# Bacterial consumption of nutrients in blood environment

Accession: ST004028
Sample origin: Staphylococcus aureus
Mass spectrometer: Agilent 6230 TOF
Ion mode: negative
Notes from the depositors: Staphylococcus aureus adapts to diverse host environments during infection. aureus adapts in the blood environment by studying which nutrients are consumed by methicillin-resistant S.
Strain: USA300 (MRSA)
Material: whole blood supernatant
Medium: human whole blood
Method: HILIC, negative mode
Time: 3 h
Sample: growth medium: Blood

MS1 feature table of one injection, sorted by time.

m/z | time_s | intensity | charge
272.925 | 151 | 7.8e3 | -
799.529 | 151 | 7.8e3 | 1
214.922 | 151 | 7.5e3 | -
393.113 | 151 | 7.4e3 | -
457.117 | 151 | 7.2e3 | -
178.935 | 151 | 6.9e3 | -
539.084 | 151 | 6.4e3 | -
785.515 | 152 | 2.2e4 | 1
657.855 | 152 | 1.7e4 | -
515.166 | 152 | 1.4e4 | 1
598.257 | 152 | 1.4e4 | 1
249.965 | 152 | 1.3e4 | -
212.965 | 152 | 1.3e4 | -
757.484 | 152 | 1.2e4 | 1
299.147 | 152 | 1.2e4 | -
367.105 | 152 | 9.5e3 | -
673.831 | 152 | 6.6e3 | -
439.919 | 153 | 3.0e4 | -
441.103 | 153 | 1.8e4 | -
578.282 | 153 | 1.6e4 | -
130.946 | 153 | 1.5e4 | -
559.877 | 153 | 1.2e4 | -
312.059 | 153 | 9.9e3 | -
773.503 | 153 | 8.5e3 | -
236.038 | 153 | 6.3e3 | -
498.116 | 153 | 6.2e3 | -
611.271 | 154 | 8.6e3 | 1
126.992 | 154 | 8.5e3 | -
204.981 | 154 | 8.0e3 | -
635.053 | 154 | 7.3e3 | -
564.933 | 155 | 2.6e4 | -
249.962 | 155 | 1.5e4 | -
477.229 | 155 | 9.4e3 | -
809.911 | 155 | 6.8e3 | -
266.980 | 155 | 6.5e3 | -
577.271 | 155 | 6.3e3 | -
689.948 | 156 | 1.8e4 | -
468.138 | 156 | 1.3e4 | -
379.096 | 156 | 1.2e4 | -
787.932 | 156 | 1.2e4 | -
